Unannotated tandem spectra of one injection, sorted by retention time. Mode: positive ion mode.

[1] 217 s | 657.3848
{171.164 <67>, 199.159 <127>, 263.150 <625>, 264.154 <93>, 360.198 <999>, 361.203 <178>, 459.250 <41>}

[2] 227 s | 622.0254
{269.950 <19>, 289.952 <22>, 331.963 <25>, 351.967 <27>, 393.977 <44>, 413.981 <30>, 415.976 <30>, 455.994 <28>, 475.998 <51>, 477.994 <59>, 540.010 <160>, 541.012 <18>, 558.023 <53>, 622.031 <999>}

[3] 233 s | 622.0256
{171.094 <21>, 291.948 <23>, 318.184 <25>, 331.961 <32>, 351.968 <29>, 393.975 <54>, 413.978 <43>, 415.980 <33>, 455.992 <39>, 475.993 <45>, 477.990 <84>, 540.005 <173>, 558.016 <58>, 622.026 <999>}

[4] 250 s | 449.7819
{112.108 <159>, 120.101 <87>, 142.116 <109>, 155.099 <114>, 169.125 <247>, 183.166 <123>, 197.118 <177>, 214.143 <409>, 217.146 <114>, 231.182 <98>, 413.234 <310>, 430.260 <999>, 431.263 <278>, 441.225 <157>}

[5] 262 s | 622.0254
{269.950 <20>, 287.957 <18>, 289.953 <19>, 331.965 <19>, 393.975 <55>, 413.980 <36>, 415.976 <18>, 455.993 <37>, 475.997 <41>, 477.995 <41>, 540.008 <172>, 541.010 <21>, 558.019 <53>, 622.030 <999>}

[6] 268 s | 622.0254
{245.950 <25>, 289.952 <31>, 329.966 <19>, 331.964 <59>, 351.967 <29>, 393.975 <42>, 413.977 <33>, 415.979 <26>, 455.991 <36>, 476.001 <27>, 477.991 <67>, 540.009 <180>, 558.017 <51>, 622.030 <999>}

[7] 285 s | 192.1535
{91.077 <582>, 92.082 <70>, 109.087 <73>, 118.087 <61>, 119.071 <999>, 120.078 <68>, 192.154 <110>}

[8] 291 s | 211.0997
{115.077 <161>, 140.069 <92>, 142.082 <65>, 166.081 <49>, 167.080 <209>, 168.085 <146>, 169.093 <953>, 170.096 <126>, 185.088 <49>, 192.082 <128>, 193.091 <999>, 194.096 <146>, 211.100 <680>}

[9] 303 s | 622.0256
{269.953 <19>, 289.956 <23>, 309.956 <19>, 331.960 <36>, 351.972 <22>, 393.978 <72>, 413.982 <26>, 415.979 <49>, 455.994 <36>, 475.995 <33>, 477.991 <63>, 540.007 <161>, 558.018 <65>, 622.030 <999>}

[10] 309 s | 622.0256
{269.946 <18>, 289.955 <26>, 290.941 <19>, 331.963 <26>, 351.968 <34>, 393.975 <50>, 415.980 <22>, 455.990 <42>, 475.996 <61>, 477.991 <49>, 540.007 <171>, 541.014 <21>, 558.020 <45>, 622.029 <999>}

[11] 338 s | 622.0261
{245.950 <19>, 269.952 <28>, 289.957 <24>, 331.962 <50>, 351.967 <21>, 393.978 <54>, 413.977 <31>, 415.980 <33>, 455.988 <30>, 475.998 <29>, 477.989 <73>, 540.008 <180>, 558.020 <53>, 622.029 <999>}

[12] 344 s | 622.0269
{289.961 <24>, 297.255 <27>, 331.963 <28>, 351.971 <21>, 393.975 <46>, 413.980 <27>, 415.975 <34>, 455.994 <26>, 475.995 <37>, 477.995 <48>, 540.009 <144>, 541.012 <26>, 558.017 <40>, 622.031 <999>}

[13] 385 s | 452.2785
{121.123 <29>, 219.223 <31>, 237.233 <62>, 280.275 <158>, 281.278 <36>, 311.268 <999>, 312.271 <221>, 313.275 <30>}

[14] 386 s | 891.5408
{216.077 <24>, 268.274 <24>, 280.275 <33>, 299.268 <999>, 300.271 <161>, 311.268 <381>, 312.270 <85>, 391.229 <24>, 434.271 <38>, 440.283 <36>, 452.280 <93>}

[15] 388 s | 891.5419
{216.076 <76>, 280.272 <60>, 299.268 <999>, 300.272 <160>, 311.267 <871>, 312.270 <167>, 379.231 <63>, 391.230 <54>, 422.270 <141>, 434.268 <128>, 440.282 <215>, 441.284 <54>, 452.278 <281>, 453.280 <53>}

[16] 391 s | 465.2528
{120.989 <38>, 195.019 <149>, 290.943 <43>, 299.268 <733>, 300.272 <194>, 301.271 <34>, 308.954 <39>, 339.259 <55>, 401.211 <118>, 402.212 <47>, 419.221 <999>, 420.225 <193>, 421.227 <51>, 447.186 <77>}

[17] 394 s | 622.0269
{290.935 <29>, 311.955 <24>, 329.963 <22>, 331.966 <34>, 351.969 <26>, 393.974 <55>, 413.980 <45>, 455.991 <38>, 475.994 <65>, 477.986 <64>, 540.006 <139>, 541.005 <32>, 558.016 <47>, 622.030 <999>}

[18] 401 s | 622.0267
{267.958 <17>, 289.952 <17>, 290.929 <19>, 331.958 <33>, 351.969 <31>, 393.977 <42>, 413.977 <37>, 415.974 <24>, 455.996 <24>, 475.992 <44>, 477.988 <97>, 540.008 <150>, 558.017 <52>, 622.031 <999>}

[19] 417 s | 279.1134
{152.079 <265>, 165.087 <331>, 166.092 <163>, 167.102 <999>, 176.078 <128>, 177.086 <443>, 178.094 <894>, 179.099 <343>, 194.087 <259>, 195.094 <841>, 196.098 <143>, 205.086 <306>, 206.090 <78>, 223.089 <304>}

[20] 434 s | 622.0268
{274.939 <23>, 287.959 <22>, 331.966 <40>, 351.964 <26>, 393.976 <23>, 413.980 <26>, 415.976 <27>, 455.992 <28>, 475.999 <73>, 477.990 <74>, 540.008 <165>, 541.007 <21>, 558.014 <56>, 622.030 <999>}

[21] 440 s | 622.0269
{289.956 <24>, 311.958 <21>, 331.962 <42>, 393.976 <64>, 413.979 <33>, 415.976 <34>, 455.987 <44>, 475.999 <47>, 477.989 <90>, 540.008 <151>, 558.017 <63>, 622.030 <999>}

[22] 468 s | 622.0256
{247.944 <28>, 289.955 <32>, 331.962 <58>, 351.970 <28>, 393.976 <47>, 413.983 <45>, 415.979 <34>, 455.991 <30>, 476.002 <42>, 477.991 <88>, 540.010 <192>, 541.009 <26>, 558.018 <53>, 622.031 <999>}

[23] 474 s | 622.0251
{287.962 <21>, 289.957 <18>, 331.962 <24>, 351.964 <24>, 393.974 <32>, 413.981 <38>, 455.994 <29>, 475.996 <28>, 477.992 <73>, 479.371 <23>, 540.008 <160>, 541.014 <16>, 558.020 <55>, 622.031 <999>}

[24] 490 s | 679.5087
{239.249 <77>, 351.255 <999>, 352.259 <203>, 353.267 <60>, 365.208 <58>, 425.214 <225>, 426.218 <53>, 535.463 <75>, 537.489 <357>, 538.488 <161>}

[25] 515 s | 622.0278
{274.947 <26>, 311.958 <27>, 351.968 <26>, 393.974 <54>, 413.975 <43>, 415.975 <23>, 455.990 <51>, 475.997 <45>, 477.995 <89>, 478.988 <25>, 540.008 <162>, 541.012 <32>, 558.016 <54>, 622.029 <999>}

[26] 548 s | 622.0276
{274.939 <24>, 289.958 <23>, 393.975 <69>, 413.980 <29>, 415.979 <23>, 455.995 <36>, 475.996 <51>, 477.990 <87>, 540.006 <176>, 541.013 <22>, 558.022 <48>, 622.030 <999>}

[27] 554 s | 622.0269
{289.949 <42>, 290.938 <25>, 329.966 <21>, 331.962 <34>, 393.978 <20>, 413.981 <20>, 455.993 <34>, 475.992 <37>, 477.990 <63>, 540.008 <177>, 558.017 <51>, 622.030 <999>}

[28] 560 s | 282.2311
{134.116 <507>, 135.121 <30>, 210.143 <109>, 211.149 <177>, 282.232 <999>}

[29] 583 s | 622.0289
{289.949 <61>, 393.972 <41>, 413.973 <31>, 415.982 <23>, 455.988 <36>, 475.997 <51>, 477.992 <52>, 540.009 <154>, 541.009 <22>, 558.010 <22>, 622.029 <999>}

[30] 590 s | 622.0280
{331.963 <40>, 373.978 <38>, 393.982 <48>, 413.983 <42>, 455.982 <33>, 475.990 <40>, 477.989 <53>, 540.008 <179>, 541.004 <25>, 558.019 <65>, 622.028 <999>}

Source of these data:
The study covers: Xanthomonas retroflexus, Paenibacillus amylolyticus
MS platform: microTOF LC
Medium: 50% tryptic soy agar
Time: 48 h
Extract: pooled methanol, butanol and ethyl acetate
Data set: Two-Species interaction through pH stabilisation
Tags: Metabolomics, Bacteria
